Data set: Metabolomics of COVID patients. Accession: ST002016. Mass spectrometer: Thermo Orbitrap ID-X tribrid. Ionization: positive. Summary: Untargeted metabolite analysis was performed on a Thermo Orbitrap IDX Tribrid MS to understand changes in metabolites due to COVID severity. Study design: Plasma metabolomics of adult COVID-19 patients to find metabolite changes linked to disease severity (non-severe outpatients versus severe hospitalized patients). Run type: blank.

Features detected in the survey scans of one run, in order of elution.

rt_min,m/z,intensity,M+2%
3.20,120.9431,1.5e5,-
3.21,116.9862,3.3e6,-
3.21,117.9714,7.9e5,-
3.21,152.9693,7.3e5,-
3.22,163.9807,1.7e5,-
3.22,76.9534,3.3e5,-
3.23,120.9431,1.6e5,-
3.24,79.0215,4.9e5,-
3.24,116.9861,3.5e6,-
3.25,177.9561,1.2e6,-
3.25,73.9452,3.4e5,-
3.26,104.9636,2.9e6,-
3.26,134.9589,2.8e6,-
3.26,141.0027,4.6e5,-
3.26,88.0760,4.1e5,-
3.26,106.9438,2.7e5,-
3.26,74.0967,4.5e5,-
3.27,104.9637,2.7e6,-
3.27,132.9585,1.6e6,-
3.27,90.9480,1.4e6,-
3.27,103.9558,8.2e5,-
3.28,76.9535,3.1e5,-
3.29,106.9640,7.9e5,-
3.30,89.9613,3.8e5,-
3.30,116.9483,2.4e5,-
3.30,177.9561,1.1e6,-
3.31,103.9558,7.8e5,-
3.31,88.0760,3.9e5,-
3.32,74.0967,4.4e5,-
3.32,148.9759,3.3e5,-
3.32,104.9636,2.9e6,-
3.32,149.0234,1.5e6,-
3.33,106.9438,2.6e5,-
3.34,141.0027,4.3e5,-
3.34,76.9535,3.2e5,-
3.34,108.9594,3.0e5,-
3.35,89.9613,3.6e5,-
3.36,117.9714,7.9e5,-
3.36,88.0759,4.3e5,-
3.38,132.9584,1.7e6,-
3.38,136.9543,1.2e6,-
3.38,102.9479,5.2e5,-
3.40,119.0857,9.3e5,-
3.40,118.9428,8.1e5,-
3.40,120.9432,1.6e5,-
3.41,134.9589,3.0e6,-
3.41,73.9452,3.0e5,-
3.42,89.9613,3.6e5,-
3.42,116.9483,2.6e5,-
3.44,106.9640,8.2e5,-
3.44,79.0215,4.7e5,-
3.45,103.9558,7.8e5,-
3.45,148.9759,2.8e5,-
3.45,134.9966,2.7e5,-
3.46,76.9535,3.5e5,-
3.46,104.9636,2.9e6,-
3.46,104.9484,7.6e5,-
3.46,74.0967,4.3e5,-
3.46,89.9613,3.9e5,-
3.46,108.9594,3.3e5,-
3.48,148.9759,3.1e5,-
3.48,88.0760,4.1e5,-
3.49,132.9585,1.7e6,-
3.49,130.9654,1.2e6,-
3.49,73.9452,3.3e5,-
3.49,163.9732,1.6e5,-
3.50,102.9479,5.4e5,-
3.50,119.0857,9.6e5,-
3.50,152.9693,8.0e5,-
3.50,79.0215,4.4e5,-
3.51,171.1493,1.1e6,-
3.51,141.0027,4.3e5,-
3.51,158.0171,1.9e5,-
3.52,104.9636,3.0e6,-
3.52,74.0967,4.3e5,-
3.54,104.9636,2.9e6,-
3.54,104.9484,8.3e5,-
3.54,88.9687,6.8e5,-
3.54,78.9489,1.5e5,-
3.55,104.9636,3.2e6,-
3.55,106.9640,8.9e5,-
3.55,141.0027,4.6e5,-
3.55,88.0760,4.3e5,-
3.55,89.9613,4.2e5,-
3.56,90.9480,1.3e6,-
3.56,73.9452,3.0e5,-
3.56,103.9558,8.3e5,-
3.56,108.9594,3.2e5,-
3.56,106.9438,3.0e5,-
3.57,134.9589,3.2e6,-
3.58,308.8994,1.7e5,-
3.58,163.9728,1.5e5,-
3.59,74.0967,4.7e5,-
3.59,117.9714,8.7e5,-
3.59,76.9534,3.3e5,-
3.60,133.9663,1.3e6,-
3.60,163.9725,1.4e5,-
3.61,79.0215,5.0e5,-
3.61,88.0759,3.9e5,-
3.61,100.0759,1.8e5,-
3.62,134.9966,2.7e5,-
3.63,104.9636,3.0e6,-
3.63,90.9480,1.3e6,-
3.63,106.9438,3.1e5,-
3.64,133.9663,1.2e6,-
3.64,74.0967,4.2e5,-
3.65,106.9640,8.6e5,-
3.67,163.9727,1.6e5,-
3.67,152.9693,7.2e5,-
3.68,73.9452,3.4e5,-
3.69,117.9714,8.1e5,-
3.69,141.0027,4.7e5,-
3.69,108.9594,3.5e5,-
3.69,134.9589,3.0e6,-
3.70,89.9613,4.5e5,-
3.70,88.0759,4.2e5,-
3.72,90.9481,1.1e6,-
3.72,104.9483,8.4e5,-
3.72,88.9687,6.4e5,-
3.73,106.9639,9.1e5,-
3.73,103.9557,7.4e5,-
3.73,74.0967,4.5e5,-
3.73,89.9612,4.4e5,-
3.75,119.0857,8.4e5,-
3.75,79.0215,4.5e5,-
3.75,108.9594,3.4e5,-
3.75,76.9534,3.3e5,-
3.75,102.9479,5.9e5,-
3.75,191.9829,1.4e5,-
3.76,118.9428,7.9e5,-
3.76,120.9798,2.6e5,-
3.77,101.0086,4.1e5,-
3.77,104.9483,8.4e5,-
3.77,148.9758,2.7e5,-
3.78,88.9687,6.5e5,-
3.78,89.9613,4.4e5,-
3.78,120.9432,1.5e5,-
3.79,103.9557,7.6e5,-
3.79,108.9594,3.6e5,-
3.79,79.0215,4.7e5,-
3.81,134.9966,2.8e5,-
3.83,104.9636,3.3e6,-
3.83,217.1048,1.5e6,-
3.83,90.9480,1.1e6,-
3.83,171.1493,1.1e6,-
3.83,102.9705,9.4e5,-
3.83,88.9687,6.5e5,-
3.83,195.1228,2.6e5,-
3.83,163.9726,1.4e5,-
3.84,89.9612,4.8e5,-
3.86,106.9639,9.7e5,-
3.86,74.0967,4.4e5,-
3.87,163.9726,1.6e5,-
3.87,88.0759,4.3e5,-
3.87,108.9594,3.7e5,-
3.88,88.9687,7.2e5,-
3.88,79.0215,4.7e5,-
3.88,76.9534,3.3e5,-
3.88,105.9714,2.6e5,-
3.89,104.9635,3.5e6,-
3.89,134.9588,3.4e6,-
3.89,104.9483,8.3e5,-
3.89,101.0086,4.2e5,-
3.89,70.9807,2.4e5,-
3.90,79.0215,4.3e5,-
3.91,103.9557,7.8e5,-
3.91,88.9687,7.3e5,-
3.92,164.9801,6.1e5,-
3.93,166.9850,7.3e5,-
3.93,76.9534,3.0e5,-
3.93,163.9727,1.4e5,-
3.93,72.9374,7.3e5,-
3.93,89.9612,5.1e5,-
3.93,108.9594,4.3e5,-
3.93,148.9758,2.7e5,-
3.94,173.0289,1.3e6,-
3.94,117.9713,9.3e5,-
3.94,102.9479,5.7e5,-
3.95,103.9557,7.7e5,-
3.95,74.0967,4.5e5,-
3.95,106.9437,3.5e5,-
3.96,101.0086,4.3e5,-
3.96,134.9966,2.8e5,-
3.97,106.9639,1.1e6,-
3.97,104.9483,9.2e5,-
3.97,79.0215,4.5e5,-
3.97,116.9483,4.3e5,-
3.98,103.9557,7.6e5,-
4.00,161.9815,1.2e6,-
4.00,88.9687,7.3e5,-
4.00,101.0086,4.1e5,-
4.01,134.9966,3.0e5,-
4.01,163.9728,1.5e5,-
4.02,103.9557,7.7e5,-
4.02,79.0215,4.4e5,-
4.02,116.9483,4.2e5,-
4.02,120.9798,3.2e5,-
4.03,104.9636,3.3e6,-
4.04,141.0027,4.6e5,-
4.04,90.9480,1.1e6,-
